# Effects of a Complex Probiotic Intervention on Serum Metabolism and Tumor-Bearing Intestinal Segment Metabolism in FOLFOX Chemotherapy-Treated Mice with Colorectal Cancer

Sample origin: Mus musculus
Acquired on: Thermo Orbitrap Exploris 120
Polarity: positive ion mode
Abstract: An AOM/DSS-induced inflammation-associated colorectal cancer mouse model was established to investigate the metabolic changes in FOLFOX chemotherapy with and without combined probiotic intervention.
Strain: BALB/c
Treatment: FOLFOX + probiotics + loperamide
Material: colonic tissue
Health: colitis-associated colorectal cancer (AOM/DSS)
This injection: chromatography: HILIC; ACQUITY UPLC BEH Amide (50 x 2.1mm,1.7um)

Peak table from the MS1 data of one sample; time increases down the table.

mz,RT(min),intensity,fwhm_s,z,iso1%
116.107,1.95,3.9e5,7,-,-
155.133,1.95,2.5e5,4,-,-
217.154,1.96,3.1e6,3,-,-
285.082,1.96,2.2e6,4,-,-
377.145,1.96,1.4e6,3,-,-
120.102,1.96,1.0e6,11,-,-
170.117,1.96,1.0e6,4,-,-
188.128,1.96,1.0e6,4,-,-
934.593,1.96,8.7e5,3,-,-
153.040,1.96,7.9e5,3,-,-
746.372,1.96,7.2e5,3,-,-
138.054,1.96,6.1e5,7,-,-
528.342,1.96,5.1e5,3,-,-
788.613,1.96,3.3e5,5,-,-
907.577,1.97,2.9e6,3,-,-
490.291,1.97,1.9e6,3,1,17
349.096,1.97,1.4e6,5,-,-
436.281,1.97,1.4e6,3,1,33
560.336,1.97,7.9e5,3,-,-
313.273,1.97,7.8e5,3,-,-
744.356,1.97,7.6e5,3,-,-
624.460,1.97,5.1e5,3,-,-
492.344,1.97,4.9e5,3,-,-
120.591,1.97,4.4e5,3,-,-
395.290,1.97,3.0e5,5,-,-
460.280,1.97,2.5e5,7,-,-
536.371,1.97,2.4e5,4,-,-
492.249,1.98,2.7e6,3,1,20
502.326,1.98,2.2e6,3,1,30
734.410,1.98,2.0e6,3,1,35
919.613,1.98,1.9e6,3,1,48
584.370,1.98,1.7e6,3,1,32
518.300,1.98,1.4e6,3,-,-
124.039,1.98,9.9e5,3,-,-
720.357,1.98,5.4e5,3,-,-
783.571,1.98,4.6e5,7,-,-
379.295,1.98,4.2e5,2,-,-
315.134,1.98,2.5e5,4,-,-
760.326,1.98,2.4e5,3,-,-
412.305,2.00,2.4e6,3,1,25
488.311,2.00,2.2e6,3,1,24
402.321,2.00,1.1e6,3,-,-
490.327,2.00,9.5e5,3,-,-
332.096,2.00,7.4e5,9,-,-
474.259,2.00,6.8e5,3,-,-
506.301,2.00,6.7e5,3,-,-
141.138,2.00,6.5e5,26,-,-
242.175,2.00,3.0e5,3,-,-
332.218,2.00,2.7e5,7,-,-
380.131,2.01,1.2e6,10,-,-
314.146,2.01,1.1e6,11,-,-
128.143,2.01,9.3e5,15,-,-
402.206,2.01,7.0e5,5,-,-
404.142,2.01,6.7e5,11,-,-
288.217,2.01,6.6e5,3,-,-
327.141,2.01,5.6e5,11,-,-
174.102,2.01,4.7e5,8,-,-
508.343,2.01,4.0e5,4,-,-
342.238,2.01,3.9e5,7,-,-
315.109,2.01,3.7e5,24,-,-
137.040,2.01,3.6e5,3,-,-
113.071,2.01,3.5e5,22,-,-
115.086,2.01,3.1e5,24,-,-
422.303,2.01,2.9e5,3,-,-
199.999,2.01,2.6e5,9,-,-
100.039,2.01,2.5e5,15,-,-
462.295,2.02,2.9e6,3,1,26
476.311,2.02,1.7e6,3,1,26
478.269,2.02,1.4e6,3,1,24
708.394,2.02,1.2e6,3,1,30
492.284,2.02,1.0e6,3,-,-
97.076,2.02,6.7e5,34,-,-
196.080,2.02,6.5e5,3,-,-
426.261,2.02,6.1e5,3,-,-
289.150,2.02,3.9e5,3,-,-
730.376,2.02,3.4e5,3,-,-
382.147,2.02,3.1e5,8,-,-
158.012,2.02,3.1e5,8,-,-
357.117,2.02,2.9e5,3,-,-
174.098,2.02,2.8e5,3,-,-
500.251,2.02,2.8e5,3,-,-
212.054,2.02,2.4e5,3,-,-
108.055,2.03,2.4e6,9,-,-
127.098,2.03,1.2e6,5,-,-
118.032,2.03,1.0e6,15,-,-
110.071,2.03,5.8e5,23,-,-
426.298,2.03,5.6e5,3,-,-
125.082,2.03,4.8e5,20,-,-
282.112,2.03,3.9e5,3,-,-
186.112,2.03,2.6e5,5,-,-
384.274,2.04,2.0e6,3,1,28
198.062,2.04,1.5e6,3,-,-
120.055,2.04,7.1e5,20,-,-
169.061,2.04,2.3e5,19,-,-
258.108,2.05,7.8e5,3,-,-
286.201,2.05,6.6e5,4,-,-
392.022,2.05,5.1e5,9,-,-
172.083,2.05,4.8e5,5,-,-
88.050,2.05,4.0e5,22,-,-
376.047,2.05,3.9e5,9,-,-
199.001,2.05,3.8e5,8,-,-
104.992,2.05,2.8e5,5,-,-
302.207,2.05,2.7e5,3,-,-
313.090,2.05,2.5e5,3,-,-
112.050,2.06,2.8e6,7,-,-
412.282,2.06,6.7e5,3,-,-
102.102,2.06,4.9e5,2,-,-
374.290,2.06,3.5e5,3,-,-
184.144,2.06,2.9e5,13,-,-
540.366,2.07,3.1e6,3,1,30
70.029,2.07,1.1e6,13,1,6
168.065,2.07,3.0e5,9,-,-
385.343,2.07,2.4e5,3,-,-
274.201,2.08,1.1e6,3,1,16
166.086,2.08,9.7e5,5,-,-
288.192,2.08,7.9e5,3,-,-
383.327,2.08,7.2e5,3,-,-
87.055,2.08,5.8e5,14,-,-
81.045,2.08,3.0e5,22,-,-
344.243,2.08,2.4e5,3,-,-
160.133,2.10,3.2e6,3,1,8
152.057,2.10,1.9e6,4,1,5
148.039,2.10,7.1e5,20,-,-
162.066,2.10,4.9e5,20,-,-
88.087,2.10,4.3e5,7,-,-
174.039,2.10,3.4e5,3,-,-
457.204,2.10,3.0e5,3,-,-
190.012,2.10,2.8e5,4,-,-
127.123,2.10,2.5e5,13,-,-
349.096,2.11,2.5e6,3,1,17
358.259,2.11,2.3e6,3,1,18
512.335,2.11,2.1e6,3,1,25
281.150,2.11,1.3e6,3,1,18
316.309,2.11,8.2e5,3,2,40
393.225,2.11,3.9e5,9,-,-
331.015,2.11,3.4e5,3,-,-
146.092,2.11,3.3e5,5,-,-
426.321,2.11,3.2e5,4,1,25
335.222,2.11,2.7e5,7,-,-
367.159,2.11,2.6e5,7,-,-
806.570,2.11,2.5e5,3,-,-
293.059,2.12,1.1e6,5,1,12
267.134,2.12,6.5e5,3,-,-
261.127,2.12,3.9e5,3,-,-
299.075,2.12,3.3e5,4,-,-
315.041,2.12,2.6e5,3,-,-
123.055,2.12,2.3e5,22,-,-
283.101,2.12,2.3e5,4,-,-
127.098,2.13,1.9e6,3,-,-
107.049,2.13,1.1e6,20,-,-
129.066,2.13,6.3e5,21,-,-
498.319,2.13,6.2e5,3,-,-
149.071,2.13,4.2e5,29,-,-
130.159,2.13,3.2e5,22,-,-
268.104,2.13,3.1e5,13,-,-
164.082,2.13,3.0e5,22,-,-
381.311,2.13,2.9e5,3,-,-
107.967,2.14,6.5e5,9,-,-
334.274,2.14,6.1e5,3,-,-
97.040,2.14,5.8e5,15,-,-
113.046,2.14,4.6e5,11,-,-
123.941,2.14,4.6e5,9,-,-
139.915,2.14,3.7e5,9,-,-
311.171,2.14,3.4e5,10,-,-
298.176,2.14,3.0e5,13,-,-
200.128,2.14,2.7e5,12,-,-
163.050,2.15,1.8e6,28,1,9
165.066,2.15,1.4e6,28,-,-
340.137,2.15,5.9e5,3,-,-
191.048,2.15,5.7e5,3,-,-
88.076,2.15,3.6e5,8,-,-
74.060,2.15,3.5e5,28,-,-
272.186,2.15,3.3e5,5,-,-
158.154,2.15,2.6e5,21,-,-
83.060,2.16,2.4e6,32,1,6
84.081,2.16,2.4e6,8,-,-
291.097,2.16,1.8e6,3,1,14
379.295,2.16,1.1e6,3,-,-
152.070,2.16,7.8e5,5,-,-
131.081,2.16,2.3e5,18,-,-
233.149,2.17,1.8e6,3,1,10
237.123,2.17,4.7e5,3,-,-
302.171,2.17,3.5e5,3,-,-
360.228,2.17,2.8e5,3,-,-
253.118,2.19,1.2e6,4,1,12
171.149,2.19,8.4e5,38,-,-
526.387,2.19,6.5e5,3,-,-
330.227,2.19,6.2e5,3,-,-
113.048,2.19,3.3e5,5,-,-
120.081,2.19,3.2e5,6,-,-
525.134,2.20,2.7e6,3,1,25
512.174,2.20,2.6e6,5,1,37
357.152,2.20,1.4e6,5,1,12
326.083,2.20,7.0e5,4,1,19
534.155,2.20,7.0e5,4,1,29
342.061,2.20,5.5e5,4,-,-
594.138,2.20,5.4e5,3,1,26
531.186,2.20,4.7e5,4,-,-
610.113,2.20,4.6e5,3,-,-
245.090,2.20,4.0e5,4,-,-
752.246,2.20,3.4e5,3,-,-
525.373,2.20,3.3e5,3,-,-
550.128,2.20,3.2e5,4,-,-
155.118,2.20,3.1e5,31,-,-
230.139,2.20,3.0e5,15,-,-
302.146,2.20,2.8e5,3,-,-
588.120,2.20,2.7e5,3,-,-
345.035,2.20,2.4e5,4,-,-
367.026,2.21,1.2e6,5,1,11
351.052,2.21,8.2e5,5,-,-
150.077,2.21,8.0e5,5,-,-
402.285,2.21,3.9e5,3,-,-
329.182,2.21,3.5e5,9,-,-
383.000,2.21,3.4e5,5,-,-
591.154,2.21,2.8e5,4,-,-
277.154,2.21,2.6e5,5,-,-
190.144,2.22,6.1e5,3,-,-
180.102,2.22,5.0e5,5,-,-
101.107,2.22,4.4e5,18,-,-
161.071,2.22,3.6e5,27,-,-
348.066,2.22,2.9e5,5,-,-
452.005,2.22,2.7e5,5,-,-
144.065,2.22,2.6e5,5,-,-
159.126,2.22,2.5e5,18,-,-
179.118,2.22,2.3e5,32,-,-
263.139,2.23,1.2e6,7,1,14
144.138,2.23,9.9e5,18,-,-
498.355,2.23,7.9e5,3,-,-
102.066,2.24,1.8e6,10,-,-
176.139,2.24,1.8e6,22,1,6
173.140,2.24,8.5e5,14,-,-
122.081,2.24,6.8e5,20,-,-
142.086,2.24,4.4e5,16,-,-
221.095,2.24,3.4e5,4,-,-
178.071,2.24,2.8e5,36,-,-
100.112,2.24,2.6e5,8,-,-
295.115,2.24,2.5e5,14,-,-
332.182,2.25,2.4e5,6,-,-
141.113,2.27,1.5e6,13,-,-
258.170,2.27,1.5e6,4,1,13
99.055,2.27,5.8e5,28,-,-
113.045,2.27,3.6e5,8,-,-
396.176,2.27,2.8e5,4,-,-
144.982,2.27,2.6e5,8,-,-
415.303,2.27,2.5e5,3,-,-
84.081,2.28,3.1e6,10,1,6
129.102,2.28,1.0e6,5,-,-
140.118,2.28,9.4e5,16,-,-
87.092,2.28,3.9e5,8,-,-
478.198,2.28,2.5e5,10,1,28
123.092,2.28,2.4e5,5,-,-
100.076,2.29,6.5e5,21,-,-
187.180,2.29,4.8e5,3,-,-
251.106,2.29,4.6e5,5,-,-
187.048,2.29,4.3e5,12,-,-
123.941,2.29,4.0e5,8,-,-
449.207,2.29,2.5e5,3,-,-
258.108,2.30,3.0e6,3,1,10
85.076,2.30,1.2e6,4,-,-
70.065,2.30,8.4e5,8,-,-
126.066,2.30,7.9e5,4,-,-
318.227,2.30,6.5e5,3,-,-
112.087,2.30,5.5e5,3,-,-
74.071,2.30,4.7e5,4,-,-
170.129,2.30,4.0e5,4,-,-
85.065,2.30,3.2e5,16,-,-
118.122,2.30,3.0e5,3,-,-
204.087,2.31,1.1e6,5,-,-
222.097,2.31,4.9e5,8,-,-
160.076,2.31,4.0e5,3,-,-
103.061,2.31,3.2e5,15,-,-
186.076,2.31,2.8e5,7,-,-
339.373,2.31,2.3e5,5,-,-
260.053,2.32,1.6e6,6,1,9
182.027,2.32,1.2e6,3,-,-
139.098,2.32,6.6e5,6,-,-
334.180,2.32,5.7e5,3,-,-
280.154,2.32,4.7e5,3,-,-
176.029,2.32,4.5e5,5,-,-
176.082,2.32,3.5e5,9,-,-
332.243,2.32,3.4e5,3,-,-
572.298,2.32,2.8e5,4,-,-
196.097,2.32,2.5e5,3,-,-
192.003,2.32,2.3e5,4,-,-
570.283,2.33,2.1e6,3,1,31
229.155,2.33,1.7e6,15,1,13
233.149,2.33,1.6e6,4,1,12
253.118,2.33,5.6e5,4,-,-
211.039,2.33,4.7e5,4,-,-
592.265,2.33,3.5e5,3,-,-
328.223,2.33,3.4e5,7,-,-
304.087,2.33,3.0e5,7,-,-
320.065,2.33,2.7e5,6,-,-
307.062,2.33,2.3e5,7,-,-
546.282,2.35,1.9e6,3,1,30
268.152,2.35,1.2e6,4,1,14
608.392,2.35,5.1e5,3,1,35
85.028,2.35,4.6e5,5,-,-
284.126,2.35,4.5e5,4,-,-
399.260,2.35,4.5e5,3,1,22
568.265,2.35,3.2e5,3,-,-
606.377,2.35,3.1e5,3,-,-
329.057,2.35,2.9e5,5,-,-
524.298,2.36,3.0e6,3,1,29
580.361,2.36,2.4e6,3,1,29
621.303,2.36,2.1e6,3,1,33
638.330,2.36,1.9e6,3,1,32
217.166,2.36,1.6e6,3,1,9
361.274,2.36,1.3e6,3,-,-
643.286,2.36,1.1e6,3,1,31
276.049,2.36,8.4e5,4,-,-
184.073,2.36,7.8e5,6,-,-
659.259,2.36,7.4e5,3,-,-
603.293,2.36,7.4e5,3,1,39
187.096,2.36,7.3e5,5,-,-
401.287,2.36,6.1e5,3,1,22
227.070,2.36,5.8e5,7,-,-
482.288,2.36,5.4e5,3,-,-
602.344,2.36,5.2e5,3,-,-
159.055,2.36,4.8e5,7,-,-
582.376,2.36,4.7e5,3,-,-
85.030,2.36,3.4e5,4,-,-
206.102,2.36,3.1e5,4,-,-
364.186,2.36,3.0e5,5,-,-
263.175,2.36,2.8e5,9,-,-
562.255,2.36,2.7e5,3,-,-
645.302,2.36,2.4e5,3,-,-
238.093,2.37,2.4e6,4,1,7
260.075,2.37,1.1e6,4,-,-
522.283,2.37,1.1e6,3,1,26
326.146,2.37,1.0e6,4,-,-
318.228,2.37,6.8e5,3,-,-
224.113,2.37,6.3e5,4,-,-
623.318,2.37,4.5e5,3,-,-
146.117,2.37,4.0e5,5,-,-
337.149,2.37,4.0e5,7,-,-
578.346,2.37,3.8e5,3,-,-
204.123,2.37,3.5e5,4,-,-
495.297,2.38,3.0e6,4,1,30
151.086,2.38,7.1e5,12,-,-
554.346,2.38,6.4e5,3,-,-
574.313,2.38,4.3e5,3,1,29
599.319,2.38,3.0e5,3,-,-
552.330,2.39,1.6e6,3,1,28
160.097,2.39,6.8e5,4,-,-
227.139,2.39,5.7e5,5,-,-
261.144,2.39,4.6e5,3,-,-
540.330,2.39,3.2e5,3,-,-
114.066,2.40,1.9e6,35,-,-
128.082,2.40,1.4e6,15,-,-
266.139,2.40,1.1e6,3,-,-
190.097,2.40,9.9e5,5,-,-
173.071,2.40,7.7e5,5,-,-
298.097,2.40,6.7e5,29,1,16
353.122,2.40,5.8e5,7,1,24
315.166,2.40,5.7e5,9,-,-
129.139,2.40,3.3e5,20,-,-
356.183,2.40,3.1e5,5,-,-
259.069,2.40,2.7e5,11,-,-
302.150,2.40,2.4e5,3,-,-
127.103,2.40,2.3e5,10,-,-
564.269,2.41,2.8e6,3,1,26
102.091,2.41,2.5e6,7,-,-
88.087,2.41,2.4e6,9,-,-
130.097,2.41,2.0e6,7,1,6
586.252,2.41,8.4e5,3,-,-
223.094,2.41,7.9e5,6,-,-
130.123,2.41,7.8e5,8,-,-
302.218,2.41,6.9e5,6,1,15
508.304,2.41,5.2e5,3,-,-
161.103,2.41,3.9e5,15,-,-
274.165,2.41,3.8e5,3,-,-
170.129,2.41,3.5e5,11,-,-
520.244,2.41,3.4e5,2,-,-
246.134,2.41,3.4e5,18,-,-
589.310,2.41,3.2e5,3,-,-
126.102,2.41,3.0e5,11,-,-
341.305,2.41,2.8e5,5,-,-
251.106,2.41,2.7e5,3,-,-
524.298,2.42,3.1e6,3,1,26
84.081,2.42,2.4e6,7,-,-
256.140,2.42,1.8e6,7,1,11
512.299,2.42,5.5e5,3,-,-
168.025,2.42,4.6e5,14,-,-
104.992,2.42,3.8e5,13,-,-
130.050,2.42,2.9e5,4,-,-
113.107,2.43,5.1e5,9,-,-
159.168,2.43,4.5e5,34,-,-
180.978,2.43,2.6e5,12,-,-
498.283,2.45,1.9e6,3,1,26
170.081,2.45,1.6e6,4,1,11
85.076,2.45,1.4e6,11,-,-
493.281,2.45,1.1e6,5,1,35
205.104,2.45,7.5e5,3,-,-
217.097,2.45,6.5e5,3,-,-
118.122,2.45,6.0e5,5,-,-
90.055,2.45,3.8e5,38,-,-
177.062,2.45,2.3e5,9,-,-
766.414,2.46,3.2e6,2,-,-
623.317,2.46,2.5e6,3,1,30
